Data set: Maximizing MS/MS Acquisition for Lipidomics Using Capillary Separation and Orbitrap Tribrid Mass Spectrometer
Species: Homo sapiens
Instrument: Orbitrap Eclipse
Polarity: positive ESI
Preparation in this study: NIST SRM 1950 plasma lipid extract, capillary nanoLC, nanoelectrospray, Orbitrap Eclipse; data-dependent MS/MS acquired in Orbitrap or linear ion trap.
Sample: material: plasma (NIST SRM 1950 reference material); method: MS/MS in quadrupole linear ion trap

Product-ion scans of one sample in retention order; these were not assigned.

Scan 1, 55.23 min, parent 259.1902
m/z (Th)	abundance %
54.9620	20
56.9980	26
69.0060	16
71.0430	17
80.8890	15
95.1030	14
99.1310	13
101.0731	36
107.0190	21
109.0980	29
110.9601	32
119.1171	12
121.0961	18
123.0280	100
128.9550	33
133.1650	15
147.1131	23
149.0981	15
160.9621	27
163.1430	14
174.9420	24
188.9641	17
198.8290	11
202.8090	11
203.1870	23
217.2450	39
231.0900	22
241.2610	14

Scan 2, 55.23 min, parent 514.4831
m/z (Th)	abundance %
88.0610	100
89.0400	21
99.9520	4
356.8520	4
358.0690	4
371.9850	8
375.7491	4
376.1090	4
385.8420	18
400.2220	5
400.7341	8
403.4301	5
403.7500	3
427.8951	5

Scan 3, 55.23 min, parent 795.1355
m/z (Th)	abundance %
94.9790	26
103.0600	33
122.8530	32
184.1321	100
224.9530	27
283.8310	18
384.2570	20
398.9601	30
466.9360	25
469.6581	44
479.3300	22
495.6860	17
510.0210	78
510.9491	23
523.6110	60
524.8661	41
525.7391	20
528.6470	35
529.2540	21
533.0801	25
550.9700	43
551.6630	30
552.0760	63
583.8020	26
584.1160	20
584.7410	37
597.9711	18
638.5480	26

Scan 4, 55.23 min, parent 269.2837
m/z (Th)	abundance %
57.0430	12
71.0770	10
80.9320	5
95.0400	6
97.0380	10
98.9810	100
125.1360	4
213.0140	5
241.1360	3
251.1170	6

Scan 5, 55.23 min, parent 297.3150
m/z (Th)	abundance %
56.9370	42
68.9850	16
70.9761	10
72.9820	31
74.0801	4
81.0800	16
82.9900	17
90.9290	30
93.0340	12
95.0310	10
97.1340	13
121.0490	9
125.0831	4
133.0570	8
135.1391	4
139.0340	4
153.1261	5
181.0321	4
225.0080	40
226.0930	12
227.0690	100
228.9901	15
243.0991	4
265.0120	9
278.9590	4
281.0160	10
282.7921	4
283.1251	16

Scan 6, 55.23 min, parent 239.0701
m/z (Th)	abundance %
57.0140	33
59.0000	9
69.0541	8
71.0400	9
72.9451	35
80.9810	8
83.0470	8
89.0370	33
90.9901	50
95.0490	21
97.0830	15
105.1040	31
109.0430	11
123.0940	18
133.0470	10
137.0370	9
146.9740	4
149.0201	5
154.9451	5
161.1320	5
162.9861	8
164.9760	9
183.0011	6
193.0401	6
197.0561	7
203.1900	5
211.2010	10
221.0251	100

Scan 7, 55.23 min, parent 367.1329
m/z (Th)	abundance %
58.9950	17
59.9200	5
74.0790	4
86.9950	4
100.9530	100
102.1400	10
121.0581	3
152.9940	4
194.1811	3
197.0031	51
197.9770	19
221.8770	3
250.2550	4
280.2320	4
308.0130	4
315.1731	9
323.6891	3
353.7220	30

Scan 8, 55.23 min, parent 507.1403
m/z (Th)	abundance %
87.9300	13
102.0361	13
123.0270	100
123.9800	26
212.0320	9
305.0271	10
307.0810	10
314.1620	7
353.3500	9
353.6780	62
354.0660	13
356.7521	9
367.8321	15
382.0001	85
395.9690	25
398.2301	9
403.2021	14
412.2080	17
421.9541	14
423.6501	35
423.9620	29
424.2680	7
437.4060	15
448.2060	8
465.8330	34
466.4930	11
481.8440	17
490.2310	9

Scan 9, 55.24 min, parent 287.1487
m/z (Th)	abundance %
54.9570	13
56.9900	33
62.9250	13
64.9900	10
69.0301	60
72.8830	11
81.0871	14
85.0770	10
99.0441	63
111.0420	39
121.0941	12
123.1330	10
124.9130	13
133.0170	11
135.1250	18
143.0930	23
147.1190	11
148.9970	22
161.0561	30
171.0331	17
189.0951	13
213.0610	11
227.1320	19
230.9300	15
268.9030	13
269.2930	24
270.9030	15
287.1510	100

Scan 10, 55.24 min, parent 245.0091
m/z (Th)	abundance %
54.9241	65
68.9740	21
73.0311	18
80.9040	39
84.1131	55
96.9970	27
99.0730	100
100.0380	16
105.0880	22
110.0981	16
111.1091	18
114.0060	21
115.0250	27
118.9240	67
133.0451	22
142.9311	20
144.9410	19
147.0080	25
156.9660	20
160.9100	24
162.9740	58
171.0821	24
172.9731	19
176.9481	16
189.0570	37
203.1051	16
216.9950	25
227.2350	30

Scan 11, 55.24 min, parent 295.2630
m/z (Th)	abundance %
57.0710	10
73.0270	23
91.0300	22
221.0610	4
225.0800	100
226.9890	16
249.1130	3

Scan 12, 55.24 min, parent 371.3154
m/z (Th)	abundance %
56.9490	17
70.9850	11
73.0311	74
73.9630	12
91.0571	77
101.0150	7
111.1140	24
121.1530	8
129.0530	32
130.0270	17
131.0351	10
146.9981	10
148.1130	9
149.0320	12
150.9990	12
187.1630	9
228.2560	9
244.9841	7
270.8410	15
284.9380	53
286.0410	16
287.0060	100
301.1250	24
303.1230	10
355.2860	8
357.0690	51
359.3830	8
359.7761	38

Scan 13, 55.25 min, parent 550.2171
m/z (Th)	abundance %
222.0700	3
223.0880	4
239.0611	4
239.9641	4
356.7840	30
372.0770	4
384.7250	100
426.8621	55
468.8711	38
510.9130	16

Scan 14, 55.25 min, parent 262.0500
m/z (Th)	abundance %
56.9020	16
81.0501	6
83.0311	12
84.0520	7
94.9901	6
99.0531	41
100.1080	8
112.9400	5
114.9490	7
120.1131	6
121.9570	10
132.0420	10
141.0000	9
148.1211	8
149.1411	5
158.8690	43
159.8550	26
172.0870	6
173.9510	23
177.8410	100
190.1741	9
192.0370	5
206.1700	15
207.9000	7
217.8871	14
220.0300	29
234.0710	6
245.0050	6

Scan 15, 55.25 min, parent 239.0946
m/z (Th)	abundance %
56.9420	26
57.9310	10
58.9920	13
73.0650	35
73.9481	16
81.0220	10
83.0920	12
89.0980	14
91.1140	30
92.1180	12
93.1130	9
95.0361	9
96.9700	14
106.0001	10
113.0790	15
124.0260	12
125.0561	10
128.0060	11
139.0441	9
142.0600	33
158.0320	23
184.0891	21
185.9741	9
193.9581	10
198.1401	11
204.0451	11
211.9070	11
222.0300	100

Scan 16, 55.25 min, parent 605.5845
m/z (Th)	abundance %
68.9830	13
70.9501	21
83.0741	15
85.0960	19
97.0981	10
106.9490	6
109.0590	7
111.1061	8
123.0751	13
135.1390	9
149.1100	5
252.1020	5
265.1370	11
272.2670	7
298.3120	6
299.2401	100
300.1740	5
346.3300	84
402.7500	8
413.7940	6
415.2010	5
415.6810	9
441.3680	7
457.9270	22
499.7010	18
514.8481	6
570.5720	53
587.5120	8

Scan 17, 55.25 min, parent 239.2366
m/z (Th)	abundance %
54.9361	5
56.9671	27
59.0190	7
69.0500	7
72.9781	34
80.9741	11
82.9310	5
85.0360	5
89.0740	20
91.0061	47
95.0771	14
96.9040	6
102.1350	9
105.0010	23
109.1190	8
120.9951	4
122.9820	5
133.0680	8
151.0260	6
161.0650	7
163.0831	7
165.1410	9
169.0960	4
179.1230	6
196.9740	7
203.1500	4
211.0141	7
221.0170	100

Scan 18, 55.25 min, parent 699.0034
m/z (Th)	abundance %
72.9741	12
149.0390	50
166.9370	26
221.0010	91
222.0841	32
225.0330	77
225.9410	29
239.1060	100
239.9711	51
284.8390	11
295.1910	73
295.8481	28
296.2331	23
299.0010	45
299.9940	26
313.1160	13
355.2440	15
359.7721	10
369.1090	39
370.0800	22
403.8170	10
430.7080	12
472.9340	16
514.8030	16
550.7480	10
556.9140	37
588.9460	26
635.0120	18

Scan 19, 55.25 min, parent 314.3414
m/z (Th)	abundance %
56.9460	6
78.9040	4
80.9781	31
88.0771	3
91.0960	100
92.0840	58
97.1050	4
99.0790	7
148.9491	44
149.9830	26
225.1451	62
225.8531	5

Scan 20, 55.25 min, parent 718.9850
m/z (Th)	abundance %
356.6720	30
357.7400	25
386.8530	40
387.6590	33
401.8000	52
427.8230	42
428.7350	44
443.7300	30
444.8281	43
471.9370	88
483.8661	27
485.7490	41
486.8160	31
496.9401	29
499.8381	29
513.9170	100
524.6940	47
525.1010	27
537.9180	27
541.0250	27
545.9261	28
552.8521	51
566.8110	36
581.9680	73
594.9180	30
608.9661	59
616.8450	27
658.9860	65

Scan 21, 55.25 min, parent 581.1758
m/z (Th)	abundance %
123.0490	12
153.0320	11
196.8100	18
197.1630	29
197.9711	24
311.1180	9
353.8370	73
368.8450	14
380.7451	15
381.9680	91
402.2291	15
411.2490	43
412.0770	74
412.4661	18
423.7390	69
424.1660	32
465.8140	100
466.2161	15
480.9030	16
497.6941	12
507.7090	37
508.0850	51
526.4551	21
529.3440	9
532.3980	10
540.2590	11
549.9681	27
550.3080	20

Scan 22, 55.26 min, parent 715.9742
m/z (Th)	abundance %
356.6941	16
357.6880	22
384.7410	36
385.7140	76
386.1390	19
400.6670	21
426.7980	35
427.7130	69
441.7160	23
442.7220	38
469.7820	49
483.9360	19
484.7380	37
485.0911	21
510.7120	26
511.8481	100
515.0000	16
515.7040	16
516.0870	17
522.7610	28
538.0240	18
543.9691	43
551.9630	17
565.0580	31
566.0350	16
579.8820	67
592.9030	18
607.0170	62

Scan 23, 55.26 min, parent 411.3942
m/z (Th)	abundance %
56.9670	4
66.9741	6
68.9121	5
70.8921	5
74.0210	59
82.9430	6
84.9960	6
94.9650	9
102.1191	4
109.0181	5
121.0071	4
167.9330	5
174.7830	4
175.1860	4
231.1190	7
317.0991	6
326.7040	7
327.0700	24
351.2090	5
354.8290	5
355.7161	100
356.3330	4
357.4250	4
369.0511	17
369.8220	6
383.4120	13
383.7830	9
384.1410	8

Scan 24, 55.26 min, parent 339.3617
m/z (Th)	abundance %
54.9630	24
57.0160	100
69.0291	87
70.0180	25
70.9911	73
72.0210	25
81.0101	38
83.0050	91
84.0511	42
85.0830	33
86.0890	20
95.0720	54
96.0210	20
97.0940	85
98.0570	35
111.0971	64
111.9800	23
114.1070	21
121.0100	26
122.1010	25
125.1490	24
128.1300	22
135.0540	39
136.0190	24
149.1480	23
283.1590	40
304.3500	74
322.3690	58

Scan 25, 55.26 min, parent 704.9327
m/z (Th)	abundance %
86.0070	12
184.0531	100
185.0151	13
356.8911	5
384.8440	5
400.0200	4
412.7050	8
425.7010	4
427.8140	9
442.1901	5
454.6960	10
469.7860	16
470.4710	4
484.0231	8
496.8481	20
497.7880	3
507.9850	4
510.8531	4
511.7460	13
512.1200	4
526.9030	6
534.9771	5
536.9380	3
538.8290	8
554.0491	7
585.9061	4
620.5370	4
620.9670	8

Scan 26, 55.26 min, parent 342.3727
m/z (Th)	abundance %
56.9700	100
69.0110	10
71.0310	26
71.9710	16
72.8941	46
74.0350	32
83.0630	30
85.9641	13
91.1200	35
92.0050	25
97.1260	15
99.1290	35
100.0010	29
102.0530	14
111.0190	25
142.1810	9
151.0121	23
165.0340	13
165.8640	9
180.1910	12
182.0401	10
195.0260	12
205.0440	10
222.9591	11
238.0780	9
299.8780	9
325.3540	14
325.8760	16

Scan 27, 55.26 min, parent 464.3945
m/z (Th)	abundance %
56.9350	3
72.9600	16
74.0370	12
90.9930	11
102.0430	7
148.9630	14
149.9190	4
150.9071	4
167.0131	9
168.1080	3
169.0680	6
171.0750	11
198.9830	6
222.9620	7
224.9970	7
227.1911	6
340.7950	4
343.0440	17
358.9780	20
360.1150	22
360.9781	100
431.0600	53
447.2100	6

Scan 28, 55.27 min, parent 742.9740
m/z (Th)	abundance %
184.0391	17
383.7760	25
395.7960	6
399.0640	5
399.7701	5
410.4521	9
410.9280	7
411.3480	7
411.7690	37
425.7260	6
426.0560	7
453.7510	26
468.0811	8
468.9700	19
469.7341	9
481.7881	6
494.7511	11
495.9081	57
498.5781	6
510.9440	59
513.7160	7
524.8690	23
537.9580	100
577.8890	14
580.5301	7
590.9600	13
619.8970	96
700.8580	8

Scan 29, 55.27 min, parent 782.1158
m/z (Th)	abundance %
88.0961	16
184.0791	100
468.7470	3
553.0060	12
584.8550	5

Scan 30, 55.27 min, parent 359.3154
m/z (Th)	abundance %
54.9190	7
56.9570	23
71.0400	14
81.0830	8
83.0820	7
85.0311	11
90.9440	5
95.1021	19
97.0240	16
98.9891	100
100.0520	40
109.1020	10
111.0480	3
121.0510	4
123.0890	6
137.1010	7
144.1121	3
161.1230	3
177.0571	9
225.9541	4
231.0181	3
267.1620	3
269.0650	7
269.9710	9
324.8760	3
340.9430	4
341.3470	14

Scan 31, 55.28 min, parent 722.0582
m/z (Th)	abundance %
88.0621	100
136.0871	8
162.8931	5
258.9621	5
402.2751	6
403.9740	7
454.5400	11
463.1561	7
468.0010	5
469.8621	9
470.7070	6
484.4881	8
496.6620	5
500.9680	10
513.8960	8
527.9330	16
539.1041	11
541.7601	9
556.2800	6
585.1041	6
598.3860	11
619.7340	5
620.6610	12
621.0381	11
641.2120	8
661.6351	7
662.3600	7
716.4550	10

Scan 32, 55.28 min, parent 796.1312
m/z (Th)	abundance %
102.0340	100
184.0260	28
184.8010	5
210.9101	4
265.0221	8
357.6630	6
399.7761	4
413.3930	9
455.0500	4
492.7361	8
495.5820	5
501.9190	4
523.6540	5
527.9420	13
553.9100	4
555.0291	35
556.2181	4
572.8150	8
577.5550	6
586.8871	8
588.0470	10
593.5660	7
616.3940	5
623.0070	5
670.3240	6
713.1150	4
714.0891	6
738.2830	11

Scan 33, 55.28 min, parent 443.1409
m/z (Th)	abundance %
56.9981	7
71.0191	10
121.1500	6
139.0441	12
185.1160	32
203.0681	100

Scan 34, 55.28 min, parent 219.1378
m/z (Th)	abundance %
54.9060	5
56.9580	9
76.9550	24
77.9360	20
95.0190	100
96.1030	86
105.0740	18
106.0330	11
107.0251	5
114.9430	9
120.0540	5
121.1590	7
133.0570	12
136.1170	9
140.9740	28
142.0580	50
144.8780	4
147.0150	6
158.9780	15
159.9590	17
164.0990	13
174.1341	8
177.0610	5
177.9660	59
189.9181	4
192.0931	8
202.1801	11
205.0000	17

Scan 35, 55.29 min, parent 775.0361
m/z (Th)	abundance %
240.1401	15
314.3540	28
315.2950	100
355.8990	16
370.8510	14
383.9180	30
398.9870	11
399.9050	18
424.8000	15
425.7401	63
439.7840	11
440.9260	11
467.8140	32
468.1541	22
509.8260	76
510.2080	23
511.1901	11
513.7050	49
514.1440	13
525.7441	13
535.7480	19
541.7750	63
577.8630	44
590.8671	23
605.0211	21
605.3710	16
609.9091	11
714.9780	67

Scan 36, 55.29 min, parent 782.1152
m/z (Th)	abundance %
88.0121	18
184.0830	100
184.9301	21
511.8110	4
554.1130	6

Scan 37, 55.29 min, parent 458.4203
m/z (Th)	abundance %
69.0201	11
70.9740	31
88.0840	84
109.1160	22
127.0160	100
141.0361	10
152.9040	16
163.1581	10
181.1180	16
194.0750	9
199.1850	41
203.1130	71
204.1930	9
214.0000	11
284.7570	25
291.2431	19
308.3411	73
312.2660	10
315.2640	10
353.9980	9
358.0630	16
358.6541	32
384.6761	15
398.2371	14
402.4580	17
423.0700	12
440.4571	19
441.5330	9

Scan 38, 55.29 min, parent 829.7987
m/z (Th)	abundance %
86.0580	3
184.0460	26
272.1471	7
341.0450	3
523.5160	38
570.5491	100
571.0680	8
645.4430	4
646.7290	4
770.5521	4

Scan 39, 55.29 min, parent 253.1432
m/z (Th)	abundance %
54.9850	9
56.9541	51
66.9111	14
68.9830	15
71.0550	21
80.9980	25
82.9960	20
85.1000	13
93.0051	10
95.0780	37
97.0670	10
98.9490	100
101.9940	8
109.1380	23
123.1060	36
134.9310	10
137.1051	8
141.0760	55
147.1380	11
149.0700	9
151.0031	9
168.9351	16
179.0760	33
189.1530	12
193.0510	12
196.9991	98
207.0950	8
235.2190	36

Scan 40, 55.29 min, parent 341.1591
m/z (Th)	abundance %
54.9771	15
56.9290	19
67.0371	3
71.0350	12
73.0201	73
81.0170	6
83.0881	5
85.1070	10
91.0790	86
93.0990	3
95.0551	7
99.0201	100
109.1051	5
250.1870	3
267.0150	4
269.0890	6
298.9790	5
324.9081	22

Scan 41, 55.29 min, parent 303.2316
m/z (Th)	abundance %
54.9101	24
56.9361	40
66.9950	15
71.0250	16
81.0310	18
83.0900	28
85.0030	16
87.9761	15
95.0500	40
97.0530	17
99.0721	100
100.0640	84
102.1401	28
107.0380	37
109.0301	38
121.1480	43
132.9900	20
135.1640	15
149.0150	28
151.0070	14
163.0080	34
193.0120	17
200.9390	20
225.0921	15
243.2091	29
257.1781	39
261.1411	29
285.1480	45

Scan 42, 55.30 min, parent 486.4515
m/z (Th)	abundance %
59.9130	50
67.0600	14
102.1361	100
113.1320	14
121.0840	16
128.9050	15
145.0591	18
178.9451	26
191.1340	45
199.9180	20
243.1190	18
278.9401	27
304.3210	15
333.0721	24
346.2350	37
351.0820	15
355.7600	22
358.2540	20
358.7130	22
375.1711	60
375.8110	37
394.9940	16
402.9321	17
426.3250	24
430.8380	39
431.3490	15
431.7820	16
469.2110	24

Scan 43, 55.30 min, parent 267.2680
m/z (Th)	abundance %
54.9041	9
56.9430	100
68.9610	23
71.0910	9
80.9220	8
83.0610	13
95.1080	13
97.0701	15
98.9580	13
101.0051	13
107.1300	7
109.0440	17
119.1020	7
121.0561	12
123.1100	15
133.1561	11
135.0770	7
137.1650	8
146.9980	8
149.0550	18
151.0710	18
163.0750	7
165.0800	11
169.0780	8
179.0930	6
193.0681	10
225.2030	8
249.0970	19

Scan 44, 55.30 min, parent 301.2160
m/z (Th)	abundance %
58.0030	24
68.8870	25
73.9101	19
86.0271	32
90.0831	19
95.0710	40
97.0020	18
98.9910	33
101.0200	17
109.0350	42
113.0330	19
119.1160	26
128.9610	22
138.9791	19
144.9810	19
170.9860	25
173.1740	48
210.9680	50
212.8760	18
227.1240	27
241.0780	23
245.1871	23
254.9291	100
255.3061	42
259.0131	43
282.9290	40
283.2530	43
284.9351	53

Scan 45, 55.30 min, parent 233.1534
m/z (Th)	abundance %
56.9860	100
58.9260	35
68.9580	18
70.9520	14
74.0410	13
81.0431	22
82.9290	13
94.9450	16
104.9810	30
106.9480	14
109.0230	27
119.0770	19
121.1290	30
131.0980	23
135.1181	24
147.1840	11
149.0700	15
159.0061	23
163.0220	19
175.0110	18
176.9901	63
178.0021	31
187.1370	19
188.9810	9
191.1111	40
203.0181	10
205.0760	13
214.9811	33

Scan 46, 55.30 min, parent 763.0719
m/z (Th)	abundance %
88.1200	87
102.1380	100
184.1250	57
191.0670	37
239.1391	24
258.8080	25
286.2861	37
293.3230	21
327.9120	22
358.1310	24
416.8210	19
424.8300	32
427.0280	24
468.9390	36
484.9250	21
512.9770	33
515.9480	19
524.0020	28
524.9781	21
537.8450	20
539.8720	19
574.8420	21
578.8160	22
580.3680	25
619.8200	46
620.1740	40
620.6620	46
691.4100	21

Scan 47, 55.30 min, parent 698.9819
m/z (Th)	abundance %
73.0060	10
148.9910	43
166.9670	22
221.1820	59
221.9831	33
224.9580	70
226.0230	25
239.0271	100
239.9920	21
294.9580	18
295.3220	16
296.1850	36
298.9680	36
300.0910	43
312.9370	9
369.2380	16
370.1920	47
430.8391	19
472.7310	9
473.0410	11
514.7531	32
529.7831	10
532.9761	22
554.8580	10
556.9790	39
588.8590	12
634.7881	20
635.1720	13

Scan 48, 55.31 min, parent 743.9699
m/z (Th)	abundance %
370.9580	5
384.6950	13
385.0240	10
399.7430	6
400.6610	10
411.8440	5
412.9720	22
426.7811	9
427.6740	27
454.8410	39
468.6670	6
469.0421	6
469.6760	25
470.1480	4
483.9900	9
496.8940	45
510.8050	7
511.8630	65
514.8091	9
525.8880	24
537.7980	4
538.8801	100
578.6430	10
578.9771	9
592.0000	4
620.2000	5
620.9110	86
702.0030	6

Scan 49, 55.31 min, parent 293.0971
m/z (Th)	abundance %
56.9560	7
58.8950	7
68.9680	4
81.1110	4
100.9960	66
121.0101	5
123.0520	100
131.0661	4
135.1171	5
148.9391	19
163.1880	3
177.1291	6
193.0880	4
196.9810	18
233.1790	7
237.0710	3
275.1040	3

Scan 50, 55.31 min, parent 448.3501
m/z (Th)	abundance %
56.9660	22
70.9750	32
72.0500	8
72.9960	8
74.0201	16
74.9230	8
85.0411	55
86.0031	16
87.9240	13
91.0851	16
98.9690	12
102.1040	8
148.9860	100
150.0141	40
166.9711	32
199.0640	12
224.1181	14
226.0560	17
340.8910	10
341.8230	13
343.8221	10
344.2250	17
359.9940	35
360.4040	12
361.0410	28
361.6920	11
362.1120	40
431.0660	8

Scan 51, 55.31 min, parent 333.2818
m/z (Th)	abundance %
57.0251	26
71.0630	28
80.9270	24
95.0610	31
97.0151	61
98.9931	41
109.1450	16
119.0860	64
121.0480	18
123.1090	35
132.9810	61
135.0770	16
146.9831	13
149.1240	51
150.1560	21
150.9990	16
160.9800	14
163.0570	29
165.1280	13
171.1310	12
197.0210	100
219.1920	13
259.1280	15
273.1010	14
277.0821	14
291.0301	47
315.1900	45
318.0070	22
